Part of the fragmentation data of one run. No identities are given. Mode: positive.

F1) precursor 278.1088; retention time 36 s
strong (>30%): 80.948 191.076 219.083 248.098 278.109
medium (5-30%): 62.982 82.945 90.977 150.014 152.068 159.051 220.085
weak (<5%): 120.003 129.102 142.047 219.104

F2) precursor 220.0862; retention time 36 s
strong (>30%): 159.050 177.061
medium (5-30%): 62.982 82.945 86.993 160.054 178.065 202.056 220.086
weak (<5%): 90.977

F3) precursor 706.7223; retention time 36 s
strong (>30%): 96.922 112.896 114.893 191.040 191.077 219.083 232.896 235.057
medium (5-30%): 80.948 90.977 98.919 106.950 122.924 134.019 158.964 200.040 216.923 226.952 234.894 240.838 248.870 250.869

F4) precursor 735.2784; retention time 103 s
strong (>30%): 70.065 195.076 212.103 292.093 310.100 328.114 408.103
medium (5-30%): 184.108 185.092 203.066 213.086 258.107 268.092 327.131 397.137 407.122 415.146 425.130 442.156 484.168 494.153 512.166

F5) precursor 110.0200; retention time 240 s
strong (>30%): 87.004
medium (5-30%): 77.999 88.023 96.009 110.020
weak (<5%): 56.965 72.937 88.004 97.010

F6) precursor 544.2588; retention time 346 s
strong (>30%): 253.195 404.179 408.175 422.189 426.185 444.195
medium (5-30%): 72.004 135.003 198.791 382.157 390.166 406.158 409.180 424.169 427.190 440.158 445.201 450.193 462.206 467.209 468.194
weak (<5%): 80.870

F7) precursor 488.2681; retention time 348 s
strong (>30%): 447.241 465.252
medium (5-30%): 429.229 466.256 483.263 488.268
weak (<5%): 448.247

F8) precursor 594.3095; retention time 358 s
strong (>30%): 594.310
medium (5-30%): 576.297
weak (<5%): 70.080 175.955 181.217 207.083 392.819 395.913 555.828

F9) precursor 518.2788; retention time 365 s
strong (>30%): 413.235 431.246 449.257 467.268
medium (5-30%): 432.252 454.261 468.267 472.272
weak (<5%): 75.978 112.986 240.938 279.829 411.249 427.863 506.065

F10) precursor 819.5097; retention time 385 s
strong (>30%): 429.232 447.241
medium (5-30%): 355.262 411.220 430.234 448.244 465.251 470.257
weak (<5%): 356.266 471.261

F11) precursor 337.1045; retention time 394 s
strong (>30%): 232.928 250.939 319.242 337.104
medium (5-30%): 90.868 137.080 149.157 183.069 204.933 209.132 214.918 227.143 255.944 309.259 323.139
weak (<5%): 71.925

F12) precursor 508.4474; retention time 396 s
strong (>30%): 295.310 508.447
medium (5-30%): 214.144 449.255
weak (<5%): 196.133 296.313

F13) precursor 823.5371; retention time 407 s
strong (>30%): 431.274 449.257
medium (5-30%): 415.283 450.260 467.269 472.272
weak (<5%): 413.236

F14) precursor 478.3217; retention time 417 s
strong (>30%): 478.321
medium (5-30%): 437.264
weak (<5%): 100.039 158.856 197.165 425.759 438.271

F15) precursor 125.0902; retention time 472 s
strong (>30%): 83.060 125.091
medium (5-30%): 84.044 107.060
weak (<5%): 81.015

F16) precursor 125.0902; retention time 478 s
strong (>30%): 83.060 125.091
medium (5-30%): 84.044 107.060
weak (<5%): 84.064

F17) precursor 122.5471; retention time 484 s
strong (>30%): 79.018 82.065 88.023
medium (5-30%): 56.965

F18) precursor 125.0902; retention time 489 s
strong (>30%): 83.060 125.091
medium (5-30%): 107.060

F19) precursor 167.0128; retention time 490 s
strong (>30%): 84.960 125.964 125.972 142.967
medium (5-30%): 84.946 102.948 102.956 102.970 116.972 120.081 140.975 143.967 143.976 144.965
weak (<5%): 84.938 118.944 124.086 125.082 125.090 126.955 143.997

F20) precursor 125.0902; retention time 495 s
strong (>30%): 83.060 125.091
medium (5-30%): 107.060

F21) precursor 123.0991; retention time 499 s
strong (>30%): 82.065 83.060

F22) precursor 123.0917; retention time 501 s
strong (>30%): 123.092
weak (<5%): 82.065

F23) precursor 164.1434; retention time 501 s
strong (>30%): 123.092 124.087 164.143
medium (5-30%): 122.097
weak (<5%): 124.095

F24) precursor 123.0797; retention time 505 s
strong (>30%): 82.065

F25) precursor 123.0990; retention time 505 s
strong (>30%): 82.065

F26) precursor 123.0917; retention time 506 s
strong (>30%): 123.092
weak (<5%): 82.065

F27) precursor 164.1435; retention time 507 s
strong (>30%): 123.092 164.143
medium (5-30%): 122.097 124.087
weak (<5%): 124.095

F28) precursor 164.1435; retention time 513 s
strong (>30%): 123.092 124.087 164.143
weak (<5%): 122.096

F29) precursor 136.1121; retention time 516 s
strong (>30%): 136.112
weak (<5%): 121.089

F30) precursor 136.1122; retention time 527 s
strong (>30%): 136.112
weak (<5%): 121.089

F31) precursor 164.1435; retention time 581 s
strong (>30%): 123.092 164.143
medium (5-30%): 124.095

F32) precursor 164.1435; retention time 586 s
strong (>30%): 123.092 164.143
weak (<5%): 124.095

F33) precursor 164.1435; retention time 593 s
strong (>30%): 123.092 164.143
medium (5-30%): 124.095

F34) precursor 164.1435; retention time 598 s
strong (>30%): 123.092 164.143
weak (<5%): 124.095

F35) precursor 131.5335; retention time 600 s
strong (>30%): 88.004 97.010 111.020
medium (5-30%): 87.004 89.002 98.007 115.964
weak (<5%): 57.070 74.096 75.100 91.965 106.015 112.017 120.025

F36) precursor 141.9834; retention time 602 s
strong (>30%): 118.967
medium (5-30%): 59.930 141.983
weak (<5%): 58.039

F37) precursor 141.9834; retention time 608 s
strong (>30%): 118.967
medium (5-30%): 59.930 60.292 141.983
weak (<5%): 52.496

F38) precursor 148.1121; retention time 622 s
strong (>30%): 123.964 148.112
medium (5-30%): 64.927 105.954 124.968

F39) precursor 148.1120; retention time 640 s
strong (>30%): 123.964 148.112
medium (5-30%): 64.927 105.954 124.968

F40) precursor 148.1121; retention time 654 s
strong (>30%): 123.964 148.112
medium (5-30%): 64.927 105.954 124.968

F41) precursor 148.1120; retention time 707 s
strong (>30%): 123.964
medium (5-30%): 64.927 105.954 124.968 148.112

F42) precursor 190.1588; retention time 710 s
strong (>30%): 190.159
medium (5-30%): 108.904 149.931 150.128
weak (<5%): 93.119 106.905 123.964 161.190

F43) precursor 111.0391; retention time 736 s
strong (>30%): 87.004 96.009
medium (5-30%): 70.040 72.937 88.004 97.010

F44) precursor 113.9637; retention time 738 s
strong (>30%): 71.029 80.034 91.001
medium (5-30%): 72.937 81.996 92.000 94.045 100.006
weak (<5%): 62.024 69.034 90.948 100.024

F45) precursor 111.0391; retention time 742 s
strong (>30%): 87.004 96.009
medium (5-30%): 70.040 88.004 97.010
weak (<5%): 72.937 98.007

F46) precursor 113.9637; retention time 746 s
strong (>30%): 71.029 80.034 91.001
medium (5-30%): 62.024 72.937 90.948 91.999 94.045 100.006 113.964
weak (<5%): 69.034 70.029 81.996 96.008 100.024

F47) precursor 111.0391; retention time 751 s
strong (>30%): 87.004
medium (5-30%): 72.937 77.999 88.004 96.009 97.009
weak (<5%): 56.965 70.040 70.958 88.023 98.007 99.013

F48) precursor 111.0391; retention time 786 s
strong (>30%): 87.004
medium (5-30%): 72.937 88.004 96.009 97.009
weak (<5%): 56.965 70.942 77.999 88.023

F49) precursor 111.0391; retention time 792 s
strong (>30%): 87.004
medium (5-30%): 56.965 70.942 72.937 88.004 88.023 96.009 97.010
weak (<5%): 70.958 77.998 99.013

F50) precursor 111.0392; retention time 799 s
strong (>30%): 87.004
medium (5-30%): 56.965 70.942 70.958 72.937 88.004 88.023 96.009 97.009 97.028
weak (<5%): 60.045 77.999 89.002 98.007

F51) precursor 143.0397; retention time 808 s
strong (>30%): 84.960 120.024
medium (5-30%): 60.958 79.018 88.023 97.008 102.013 102.970 118.967 120.965
weak (<5%): 59.931 78.997 102.022 113.964 120.981 125.023

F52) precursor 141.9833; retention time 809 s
strong (>30%): 118.967 120.024
medium (5-30%): 56.943 58.961 59.931 60.958 72.937 79.018 82.014 88.023 97.008 100.024 100.957 101.025 102.013 113.964 116.972 118.035 131.974 141.983
weak (<5%): 56.965 123.040

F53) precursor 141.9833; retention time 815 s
strong (>30%): 118.967 120.024
medium (5-30%): 56.943 58.961 59.931 60.958 72.937 79.018 88.023 97.008 100.024 100.957 101.025 113.964 116.972 118.035 131.974 141.983
weak (<5%): 56.965 70.958 82.014 90.948

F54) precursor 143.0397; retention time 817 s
strong (>30%): 84.960 120.024
medium (5-30%): 60.958 97.008 102.013 102.970 118.967 120.965
weak (<5%): 59.930 78.997 79.018 88.023 102.022 113.964 120.980 125.986

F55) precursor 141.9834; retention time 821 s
strong (>30%): 118.967 120.024
medium (5-30%): 59.931 60.958 72.937 97.008 100.024 100.957 101.025 113.964 116.972 118.035 131.974 141.983
weak (<5%): 56.943 70.958 82.014 90.948 102.013 123.040

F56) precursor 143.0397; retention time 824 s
strong (>30%): 84.960 118.967 120.024
medium (5-30%): 59.931 60.958 97.008 102.013 102.970 113.964 120.965 120.981 125.986
weak (<5%): 102.022 125.023

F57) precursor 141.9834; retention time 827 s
strong (>30%): 118.967 120.024
medium (5-30%): 56.943 59.931 60.958 72.937 90.948 97.008 100.024 100.957 101.025 113.964 116.972 118.035 131.974 141.983
weak (<5%): 82.014 123.040 139.988

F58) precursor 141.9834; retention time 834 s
strong (>30%): 100.024 113.964 118.967 120.024
medium (5-30%): 56.943 59.931 60.958 72.937 90.948 97.008 101.025 116.972 118.035 131.974 141.983
weak (<5%): 67.935 70.958 82.014 100.957 123.040 125.023

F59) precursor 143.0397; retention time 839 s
strong (>30%): 84.960 120.024
medium (5-30%): 97.008 102.970 113.964 118.967 120.981 125.986
weak (<5%): 60.958

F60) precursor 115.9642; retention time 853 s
strong (>30%): 56.965
medium (5-30%): 55.935 57.935 70.065 72.937 74.938 92.948 115.964

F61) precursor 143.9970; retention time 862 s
strong (>30%): 84.960
medium (5-30%): 99.044 102.970 120.981 125.986 126.955
weak (<5%): 120.024 121.966 122.019 143.997

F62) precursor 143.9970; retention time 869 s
strong (>30%): 84.960
medium (5-30%): 99.044 102.970 120.981 125.986
weak (<5%): 120.024 121.966 122.019 126.956 143.997

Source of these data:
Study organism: Mammalia
MS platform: Q Exactive
Study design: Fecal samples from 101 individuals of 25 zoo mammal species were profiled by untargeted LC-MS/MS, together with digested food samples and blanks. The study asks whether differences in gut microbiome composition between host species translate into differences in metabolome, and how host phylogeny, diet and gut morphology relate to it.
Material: in vitro digested food
Extract: 50% methanol
Method: LC-MS/MS, Q Exactive, DDA
Study: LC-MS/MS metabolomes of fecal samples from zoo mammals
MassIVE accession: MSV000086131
